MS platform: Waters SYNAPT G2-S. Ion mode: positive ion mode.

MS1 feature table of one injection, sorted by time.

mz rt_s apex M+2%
208.084 396 1.0e3 -
1130.247 397 9.8e2 -
194.106 397 2.6e3 -
909.207 397 1.2e3 -
186.047 398 1.8e3 -
329.085 398 1.2e3 -
182.070 398 5.7e3 -
154.077 398 4.1e3 -
337.122 398 3.5e3 -
346.110 398 3.2e3 -
907.203 398 3.1e3 -
253.103 398 1.9e3 -
408.154 398 1.9e3 -
199.096 398 1.8e3 -
152.062 398 1.3e3 -
1128.246 398 1.2e3 -
180.092 398 1.1e3 -
435.152 398 9.9e2 -
375.074 399 1.1e3 -
417.143 401 1.6e3 -
359.102 401 1.4e3 -
373.119 401 1.3e3 -
486.502 406 3.8e3 -
982.275 406 2.5e3 -
180.102 406 1.2e3 -
907.258 407 2.7e3 -
981.277 407 2.3e3 -
275.095 407 9.9e2 -
226.107 409 2.9e3 -
338.162 409 9.9e2 -
515.537 409 2.3e3 -
906.257 410 3.1e3 -
98.976 410 4.3e3 -
1054.294 410 1.6e3 -
304.085 411 1.3e3 -
346.131 411 3.2e3 -
908.256 411 2.5e3 -
186.058 411 1.8e3 -
1057.294 411 1.0e3 -
182.190 412 8.3e3 -
182.081 412 6.2e3 -
149.026 413 1.6e3 -
275.105 413 1.2e3 -
487.506 414 1.4e3 -
320.116 414 1.2e3 -
319.132 416 1.5e3 -
187.144 419 2.4e3 -
909.256 419 1.5e3 -
139.051 420 1.6e3 -
302.105 420 2.9e3 -
980.277 420 2.6e3 -
183.194 420 1.3e3 -
1128.310 420 9.9e2 -
832.238 424 3.8e3 -
759.220 424 2.6e3 -
324.149 424 2.1e3 -
280.118 424 1.9e3 -
373.141 424 1.8e3 -
835.237 424 1.5e3 -
375.098 424 1.3e3 -
240.232 424 1.2e3 -
686.195 424 1.2e3 -
170.129 425 3.8e3 -
208.097 426 1.4e3 -
395.192 426 1.2e3 -
430.160 426 9.6e2 -
111.092 427 4.8e3 -
129.102 427 4.6e3 -
351.156 427 1.6e3 -
432.178 427 1.2e3 -
154.086 428 4.6e3 -
758.219 428 3.7e3 -
833.239 428 3.0e3 -
253.118 428 2.7e3 -
408.179 428 2.6e3 -
684.201 428 2.0e3 -
435.179 428 1.6e3 -
307.128 428 1.5e3 -
685.201 428 1.4e3 -
414.168 428 1.4e3 -
272.095 428 1.3e3 -
329.105 428 1.3e3 -
412.218 428 1.3e3 -
386.191 428 1.1e3 -
483.256 428 1.1e3 -
415.153 428 1.1e3 -
409.199 428 1.1e3 -
183.084 428 1.0e3 -
760.218 429 2.4e3 27
152.071 429 1.3e3 -
378.164 429 1.1e3 -
386.123 429 1.1e3 -
194.117 431 3.6e3 -
337.142 431 3.2e3 -
199.108 431 2.0e3 -
417.168 431 1.9e3 -
359.124 431 1.9e3 -
364.142 431 1.6e3 -
488.205 431 1.4e3 -
686.200 431 1.3e3 -
